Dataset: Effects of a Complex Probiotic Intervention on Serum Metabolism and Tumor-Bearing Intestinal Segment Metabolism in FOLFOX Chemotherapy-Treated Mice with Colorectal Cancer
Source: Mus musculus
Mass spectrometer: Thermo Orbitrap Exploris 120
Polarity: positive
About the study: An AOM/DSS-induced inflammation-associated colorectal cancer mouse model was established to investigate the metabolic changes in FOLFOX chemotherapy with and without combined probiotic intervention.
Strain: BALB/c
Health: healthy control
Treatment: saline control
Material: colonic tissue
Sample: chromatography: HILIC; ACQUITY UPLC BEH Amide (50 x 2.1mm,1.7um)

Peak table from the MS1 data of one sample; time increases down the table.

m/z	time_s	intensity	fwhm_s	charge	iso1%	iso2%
723.052	67	2.8e5	9	-	-	-
674.095	67	2.6e5	4	-	-	-
503.051	67	2.6e5	8	-	-	-
603.066	67	2.5e5	5	1	39	-
609.057	67	2.3e5	6	-	-	-
676.092	67	2.3e5	4	1	55	-
664.058	67	2.3e5	7	-	-	-
342.044	68	1.2e6	16	-	-	-
84.081	68	9.5e5	14	-	-	-
444.056	68	6.5e5	8	-	-	-
660.063	68	6.4e5	7	-	-	-
552.059	68	5.6e5	7	-	-	-
289.041	68	5.4e5	7	-	-	-
605.062	68	4.4e5	5	1	40	91
395.047	68	3.1e5	6	-	-	-
551.061	68	2.8e5	7	-	-	-
344.041	68	2.6e5	8	-	-	-
675.093	68	2.6e5	5	-	-	-
232.043	69	3.0e5	7	-	-	-
257.113	71	4.0e5	6	-	-	-
407.240	71	2.5e5	5	-	-	-
1192.092	71	1.0e6	9	-	-	-
1188.096	71	2.6e5	9	-	-	-
821.070	71	2.6e5	13	-	-	-
529.338	72	2.5e6	5	1	33	-
1196.086	72	8.3e5	9	-	-	-
526.431	72	3.1e5	38	-	-	-
168.051	72	2.3e5	4	-	-	-
1194.089	73	9.4e5	9	-	-	-
1198.082	73	7.3e5	9	-	-	-
154.073	73	5.5e5	10	-	-	-
200.078	73	4.6e5	4	-	-	-
551.320	73	4.6e5	5	1	37	-
251.101	73	3.2e5	6	-	-	-
507.281	73	2.4e5	10	-	-	-
210.134	73	8.4e5	9	1	14	-
115.063	73	7.5e5	6	-	-	-
136.038	73	2.6e5	7	-	-	-
584.473	73	2.4e5	19	-	-	-
119.035	74	1.9e6	9	1	8	-
311.040	74	1.2e6	7	1	13	-
181.009	74	7.6e5	6	-	-	-
196.983	74	6.2e5	7	-	-	-
110.035	74	5.5e5	8	-	-	-
227.125	74	4.8e5	5	-	-	-
211.996	74	4.2e5	7	-	-	-
788.615	74	3.4e5	6	-	-	-
160.061	74	3.3e5	9	-	-	-
1190.095	75	5.6e5	9	-	-	-
178.072	75	4.5e5	7	-	-	-
212.957	75	3.7e5	5	-	-	-
183.101	75	2.8e5	15	-	-	-
409.123	75	3.4e5	5	-	-	-
567.143	75	3.2e5	6	-	-	-
227.970	76	6.8e5	7	-	-	-
243.944	76	3.8e5	7	-	-	-
1195.085	77	2.5e5	9	-	-	-
553.058	77	3.8e5	7	-	-	-
872.076	77	3.4e5	5	-	-	-
874.073	78	4.8e5	12	1	72	-
819.072	78	3.0e5	13	-	-	-
180.032	79	2.5e6	3	-	-	-
181.037	79	7.3e5	16	-	-	-
137.005	79	5.4e5	11	-	-	-
79.008	79	5.0e5	5	-	-	-
137.024	79	3.0e5	4	-	-	-
257.062	79	1.0e6	2	-	-	-
733.996	79	8.8e5	3	-	-	-
735.993	79	8.3e5	3	-	-	-
741.098	79	7.2e5	3	-	-	-
731.999	79	7.1e5	3	-	-	-
258.108	79	6.8e5	6	-	-	-
743.095	79	6.3e5	3	-	-	-
277.062	79	5.5e5	3	-	-	-
739.101	79	5.4e5	3	-	-	-
718.021	79	5.2e5	3	-	-	-
730.001	79	4.5e5	3	-	-	-
737.990	79	4.4e5	3	-	-	-
331.205	79	4.3e5	4	-	-	-
737.103	79	4.1e5	3	-	-	-
716.024	79	4.0e5	3	-	-	-
720.018	79	3.7e5	3	-	-	-
394.147	79	3.5e5	6	-	-	-
745.092	79	3.3e5	3	-	-	-
739.988	79	2.6e5	4	-	-	-
714.027	79	2.5e5	3	-	-	-
722.016	79	2.4e5	4	-	-	-
740.085	79	2.3e5	4	-	-	-
343.295	80	1.6e6	7	1	21	-
196.983	80	1.3e6	7	-	-	-
248.124	80	1.3e6	10	1	11	-
286.080	80	6.8e5	5	-	-	-
409.198	80	6.2e5	12	1	30	-
415.209	80	5.9e5	3	-	-	-
212.957	80	5.8e5	7	-	-	-
240.095	80	5.0e5	6	-	-	-
256.069	80	4.6e5	5	-	-	-
218.113	80	3.5e5	5	-	-	-
505.037	80	3.3e5	7	-	-	-
478.293	80	3.2e5	3	-	-	-
